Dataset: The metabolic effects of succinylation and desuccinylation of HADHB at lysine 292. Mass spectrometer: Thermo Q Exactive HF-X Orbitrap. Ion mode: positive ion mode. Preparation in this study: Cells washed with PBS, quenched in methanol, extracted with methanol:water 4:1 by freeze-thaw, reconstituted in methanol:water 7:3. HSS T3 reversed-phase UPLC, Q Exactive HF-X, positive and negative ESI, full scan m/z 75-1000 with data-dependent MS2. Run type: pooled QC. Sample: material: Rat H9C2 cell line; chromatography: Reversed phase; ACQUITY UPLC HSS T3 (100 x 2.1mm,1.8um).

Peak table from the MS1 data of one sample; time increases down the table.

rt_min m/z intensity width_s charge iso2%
6.70 312.326 2.7e6 10 - -
6.70 190.141 1.9e6 22 - -
6.70 270.279 1.7e6 9 - -
6.71 466.329 7.9e6 39 - -
6.71 333.263 6.8e6 8 - -
6.71 313.275 6.3e6 7 - -
6.71 424.282 4.6e6 4 - -
6.71 306.264 3.7e6 4 - -
6.71 346.333 2.2e6 4 - -
6.72 371.239 8.9e6 4 - -
6.72 350.289 8.2e6 8 1 -
6.72 394.315 7.0e6 9 - -
6.72 305.231 5.5e6 4 - -
6.72 286.311 3.9e6 7 - -
6.73 101.089 8.8e6 8 - -
6.73 415.268 8.0e6 4 - -
6.73 393.285 7.7e6 4 - -
6.73 425.343 6.7e6 5 - -
6.73 356.352 3.6e6 7 - -
6.73 355.246 2.5e6 7 - -
6.73 705.520 2.5e6 6 - -
6.73 832.591 2.3e6 7 - -
6.74 277.236 8.5e6 4 - -
6.74 294.264 8.1e6 4 - -
6.74 101.093 7.5e6 6 - -
6.74 602.446 7.0e6 4 - -
6.74 559.426 4.4e6 4 - -
6.74 377.290 2.1e6 4 - -
6.76 475.323 4.8e6 4 - -
6.76 255.232 3.5e6 5 - -
6.76 209.138 2.2e6 4 - -
6.77 928.877 5.8e6 4 1 -
6.77 548.509 3.7e6 4 - -
6.77 359.219 2.3e6 3 - -
6.77 78.176 2.2e6 40 - -
6.78 299.219 3.2e6 4 - -
6.78 676.540 2.6e6 10 - -
6.78 728.560 2.1e6 9 - -
6.79 163.075 4.3e6 4 - -
6.79 403.477 3.0e6 6 - -
6.79 135.081 2.6e6 4 - -
6.79 205.123 2.4e6 3 - -
6.81 898.697 8.1e6 4 1 -
6.81 124.082 3.5e6 5 - -
6.81 124.087 2.8e6 5 - -
6.82 764.557 3.6e6 9 - -
6.82 556.300 2.5e6 4 - -
6.82 267.172 2.0e6 4 - -
6.82 81.396 1.7e6 10 - -
6.83 518.324 7.8e6 7 - -
6.83 149.096 4.2e6 4 - -
6.83 98.984 2.5e6 7 - -
6.83 111.021 2.1e6 5 - -
6.83 761.672 1.7e6 3 - -
6.84 296.185 8.1e6 4 1 -
6.84 271.226 6.1e6 5 - -
6.84 726.549 5.3e6 9 - -
6.84 754.532 4.0e6 10 - -
6.84 450.297 2.4e6 4 - -
6.84 296.259 1.8e6 7 - -
6.84 78.285 1.8e6 10 - -
6.84 804.551 1.7e6 7 - -
6.84 786.689 1.7e6 7 - -
6.84 87.401 1.6e6 7 - -
6.84 811.666 1.5e6 4 - -
6.84 360.299 1.3e6 3 - -
6.84 87.510 1.3e6 7 - -
6.84 78.503 1.2e6 7 - -
6.84 175.890 1.1e6 8 - -
6.84 81.617 9.9e5 7 - -
6.86 725.535 5.9e6 11 - -
6.86 690.555 4.3e6 8 - -
6.86 795.611 2.8e6 7 - -
6.86 140.011 2.0e6 8 - -
6.86 765.557 2.0e6 5 - -
6.86 84.619 2.0e6 9 - -
6.86 120.066 1.8e6 6 - -
6.86 190.141 1.7e6 9 - -
6.86 84.622 1.6e6 8 - -
6.86 190.150 1.6e6 7 - -
6.86 785.659 1.6e6 7 - -
6.86 86.951 1.4e6 8 - -
6.86 297.242 1.2e6 4 - -
6.87 530.322 7.5e6 7 - -
6.87 309.206 6.9e6 4 - -
6.87 346.221 6.0e6 4 - -
6.87 748.592 5.3e6 7 - -
6.87 433.178 3.6e6 3 - -
6.87 745.594 3.5e6 9 - -
6.87 832.578 2.8e6 8 1 -
6.87 300.289 2.1e6 6 - -
6.87 692.515 2.1e6 10 - -
6.87 761.503 1.5e6 5 - -
6.87 703.652 1.3e6 4 - -
6.88 332.332 9.9e6 11 1 -
6.88 349.258 8.4e6 7 1 -
6.88 161.096 5.3e6 4 - -
6.88 204.139 5.1e6 4 - -
6.88 302.215 3.4e6 8 - -
6.88 305.232 2.7e6 4 - -
